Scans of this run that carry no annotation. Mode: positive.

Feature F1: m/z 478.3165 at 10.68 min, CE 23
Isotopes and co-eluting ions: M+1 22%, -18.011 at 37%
53.0047 , 812 | 64.9642 , 837 | 120.8353 , 1000 | 139.9408 , 821 | 180.8806 , 835 | 222.0406 , 805 | 315.0802 , 801

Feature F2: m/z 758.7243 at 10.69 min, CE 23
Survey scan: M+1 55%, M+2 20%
184.0734 , 471 | 221.0846 , 177 | 239.0954 , 189 | 281.0509 , 487 | 299.0619 , 1000 | 300.0622 , 207 | 355.0696 , 438 | 359.0276 , 268 | 415.0366 , 356 | 429.0888 , 754 | 430.0891 , 268 | 503.1076 , 948 | 504.1079 , 327 | 716.6299 , 291

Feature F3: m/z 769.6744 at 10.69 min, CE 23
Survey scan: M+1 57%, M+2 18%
210.9908 , 6 | 213.0072 , 9 | 214.9855 , 6 | 229.0008 , 24 | 267.0901 , 9 | 281.1057 , 14 | 435.2790 , 19 | 449.2934 , 15 | 519.3690 , 7 | 769.6746 , 1000

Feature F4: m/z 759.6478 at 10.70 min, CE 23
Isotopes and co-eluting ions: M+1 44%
184.0730 , 11 | 221.0845 , 8 | 281.0513 , 10 | 299.0614 , 26 | 300.0617 , 11 | 355.0699 , 10 | 359.0283 , 8 | 415.0370 , 10 | 416.0371 , 6 | 429.0883 , 11 | 430.0888 , 12 | 431.0863 , 7 | 504.1089 , 9 | 759.6469 , 1000

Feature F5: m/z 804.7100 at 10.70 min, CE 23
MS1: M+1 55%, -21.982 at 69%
100.1083 , 31 | 102.1278 , 46 | 243.1956 , 57 | 289.9588 , 33 | 419.3317 , 34 | 464.4318 , 40 | 483.6837 , 34 | 545.4933 , 34 | 609.0433 , 39 | 643.5657 , 679 | 758.9944 , 35 | 769.6714 , 130 | 787.6801 , 1000 | 788.6861 , 64

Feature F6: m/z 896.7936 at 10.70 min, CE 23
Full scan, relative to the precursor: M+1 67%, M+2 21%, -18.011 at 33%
102.1278 , 360 | 369.3004 , 174 | 397.3319 , 546 | 425.3629 , 325 | 493.3891 , 183 | 507.4405 , 1000 | 535.4724 , 848 | 538.2118 , 141 | 563.5047 , 171 | 577.5162 , 215 | 579.5309 , 189 | 599.5053 , 221 | 605.5517 , 235 | 611.9496 , 144

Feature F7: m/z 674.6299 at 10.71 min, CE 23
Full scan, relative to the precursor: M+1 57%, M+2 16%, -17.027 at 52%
89.0598 , 545 | 133.0859 , 439 | 174.8521 , 373 | 177.1125 , 325 | 336.8343 , 320 | 660.6052 , 1000

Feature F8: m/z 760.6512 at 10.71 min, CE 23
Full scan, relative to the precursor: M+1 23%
184.0733 , 58 | 299.0616 , 11 | 300.0627 , 7 | 431.0856 , 6 | 505.1060 , 6 | 760.6505 , 1000

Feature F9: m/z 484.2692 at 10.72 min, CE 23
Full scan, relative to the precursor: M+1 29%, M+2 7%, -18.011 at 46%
89.0598 , 155 | 209.1168 , 282 | 224.8253 , 76 | 327.2000 , 107 | 399.1783 , 277 | 467.3567 , 131 | 484.2744 , 1000

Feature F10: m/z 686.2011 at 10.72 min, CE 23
355.0703 , 263 | 356.0697 , 133 | 357.0675 , 301 | 359.0277 , 152 | 360.0292 , 139 | 361.0275 , 239 | 391.3053 , 240 | 429.0887 , 415 | 430.0894 , 286 | 431.0868 , 735 | 625.5785 , 162 | 643.5865 , 1000 | 644.5897 , 555 | 686.2012 , 188

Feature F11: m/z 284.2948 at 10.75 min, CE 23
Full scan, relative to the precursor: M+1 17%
252.1159 , 7 | 284.2946 , 1000

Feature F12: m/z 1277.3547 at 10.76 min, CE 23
149.0447 , 217 | 221.0843 , 521 | 225.0428 , 274 | 239.0949 , 371 | 281.0507 , 245 | 299.0615 , 597 | 300.0624 , 172 | 355.0698 , 1000 | 356.0704 , 403 | 357.0680 , 255 | 359.0288 , 326 | 415.0378 , 181 | 429.0884 , 431 | 430.0884 , 196

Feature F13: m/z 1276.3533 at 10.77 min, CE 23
149.0448 , 142 | 221.0844 , 418 | 225.0431 , 176 | 239.0948 , 373 | 281.0508 , 255 | 295.1029 , 167 | 299.0616 , 555 | 341.0178 , 118 | 355.0698 , 1000 | 359.0280 , 312 | 369.1217 , 94 | 415.0367 , 242 | 429.0886 , 526 | 503.1065 , 144

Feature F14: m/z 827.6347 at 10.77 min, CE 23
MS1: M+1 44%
88.1121 , 84 | 759.6467 , 1000 | 760.6505 , 51

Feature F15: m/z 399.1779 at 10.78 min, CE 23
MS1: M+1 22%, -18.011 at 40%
116.1067 , 13 | 134.1175 , 19 | 380.3518 , 8 | 381.3556 , 13 | 399.1777 , 1000

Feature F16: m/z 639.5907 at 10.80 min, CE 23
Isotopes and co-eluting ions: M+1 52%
151.0242 , 31 | 153.0395 , 32 | 169.0345 , 59 | 185.0296 , 37 | 387.3100 , 146 | 405.3215 , 1000 | 639.5914 , 670

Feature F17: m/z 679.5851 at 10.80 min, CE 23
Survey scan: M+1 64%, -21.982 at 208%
138.8358 , 20 | 161.8408 , 20 | 192.8839 , 22 | 264.2353 , 18 | 300.0123 , 18 | 511.2396 , 18 | 524.3604 , 18 | 547.5040 , 19 | 679.5845 , 1000

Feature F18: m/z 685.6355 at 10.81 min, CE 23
239.0949 , 155 | 341.0186 , 150 | 355.0700 , 345 | 356.0698 , 397 | 357.0662 , 200 | 359.0288 , 308 | 360.0279 , 242 | 391.3060 , 260 | 429.0892 , 650 | 430.0891 , 993 | 431.0865 , 595 | 625.5719 , 207 | 643.5868 , 1000 | 685.6378 , 203

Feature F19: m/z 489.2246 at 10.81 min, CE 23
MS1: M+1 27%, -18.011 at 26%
55.0771 , 20 | 202.0889 , 31 | 215.1481 , 15 | 245.1998 , 16 | 296.7201 , 18 | 303.9987 , 15 | 377.1874 , 31 | 418.9945 , 23 | 433.2517 , 35 | 489.2254 , 1000

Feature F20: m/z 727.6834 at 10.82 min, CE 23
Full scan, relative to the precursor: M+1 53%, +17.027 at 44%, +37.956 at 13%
102.1278 , 120 | 391.3058 , 203 | 407.3002 , 46 | 510.4604 , 50 | 514.1613 , 35 | 537.4897 , 35 | 538.4903 , 69 | 625.5758 , 231 | 643.5867 , 1000 | 644.5887 , 76 | 667.6262 , 45 | 671.6142 , 37 | 683.6118 , 39 | 685.6336 , 329

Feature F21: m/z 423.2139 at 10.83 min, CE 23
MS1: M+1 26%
89.0597 , 40 | 102.9642 , 18 | 262.9225 , 18 | 295.7907 , 19 | 334.7341 , 17 | 350.0698 , 17 | 401.8346 , 18 | 423.2140 , 1000

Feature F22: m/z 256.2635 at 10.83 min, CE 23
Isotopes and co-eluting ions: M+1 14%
256.1858 , 7 | 256.2633 , 1000

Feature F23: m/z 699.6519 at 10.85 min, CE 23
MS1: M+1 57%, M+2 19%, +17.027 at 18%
102.1277 , 62 | 239.0954 , 37 | 369.1216 , 44 | 389.2917 , 40 | 391.3063 , 154 | 405.3226 , 62 | 538.4916 , 35 | 625.5744 , 205 | 639.5917 , 175 | 643.5869 , 1000 | 644.5892 , 45 | 657.6026 , 767 | 667.6248 , 46 | 685.6334 , 225

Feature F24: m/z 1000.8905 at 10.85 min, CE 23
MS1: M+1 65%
140.5309 , 891 | 235.1040 , 911 | 277.5492 , 864 | 293.0911 , 863 | 552.9529 , 1000

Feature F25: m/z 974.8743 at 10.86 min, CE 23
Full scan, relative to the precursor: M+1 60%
102.1277 , 1000 | 103.8606 , 31 | 183.9557 , 34 | 390.4688 , 37 | 601.5178 , 60 | 657.5845 , 68 | 659.5971 , 52 | 939.8578 , 51

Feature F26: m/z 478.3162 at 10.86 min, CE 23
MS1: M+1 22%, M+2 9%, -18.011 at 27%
144.1699 , 979 | 158.9714 , 976 | 192.1697 , 919 | 329.8391 , 894 | 365.3420 , 1000 | 455.4695 , 943 | 457.8785 , 982

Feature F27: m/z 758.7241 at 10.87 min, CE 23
184.0736 , 338 | 239.0955 , 225 | 281.0512 , 429 | 299.0619 , 1000 | 300.0631 , 178 | 341.0185 , 149 | 355.0699 , 481 | 359.0276 , 334 | 415.0360 , 349 | 429.0887 , 573 | 430.0894 , 222 | 503.1071 , 468 | 504.1096 , 208 | 716.6301 , 160

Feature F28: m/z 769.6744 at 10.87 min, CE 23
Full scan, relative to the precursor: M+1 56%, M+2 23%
210.9904 , 6 | 213.0068 , 8 | 214.9869 , 6 | 229.0013 , 32 | 267.0903 , 6 | 281.1057 , 14 | 283.0856 , 6 | 297.1001 , 10 | 435.2782 , 13 | 449.2928 , 17 | 769.6736 , 1000

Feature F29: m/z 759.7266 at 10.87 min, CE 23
184.0732 , 894 | 281.0499 , 388 | 299.0618 , 1000 | 300.0619 , 568 | 355.0705 , 285 | 356.0709 , 306 | 359.0289 , 316 | 415.0374 , 331 | 416.0376 , 276 | 429.0880 , 435 | 430.0891 , 514 | 503.1080 , 268 | 504.1102 , 455 | 505.1055 , 281

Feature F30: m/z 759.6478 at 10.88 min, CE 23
184.0732 , 67 | 281.0513 , 64 | 299.0619 , 146 | 300.0623 , 80 | 355.0707 , 55 | 356.0709 , 48 | 359.0289 , 45 | 416.0371 , 41 | 429.0888 , 60 | 430.0903 , 75 | 431.0861 , 34 | 503.1088 , 41 | 504.1088 , 71 | 759.6483 , 1000

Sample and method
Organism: Homo sapiens
MS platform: Thermo Orbitrap Exploris 240
Material: cultured fibroblast cells
Strain: HFF-hTERT fibroblasts
Treatment: HCMV infection (TB40/E-GFP)
Time: 72 hours post infection
Run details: sample source: Primary human fibroblast cells (HFF)
Title: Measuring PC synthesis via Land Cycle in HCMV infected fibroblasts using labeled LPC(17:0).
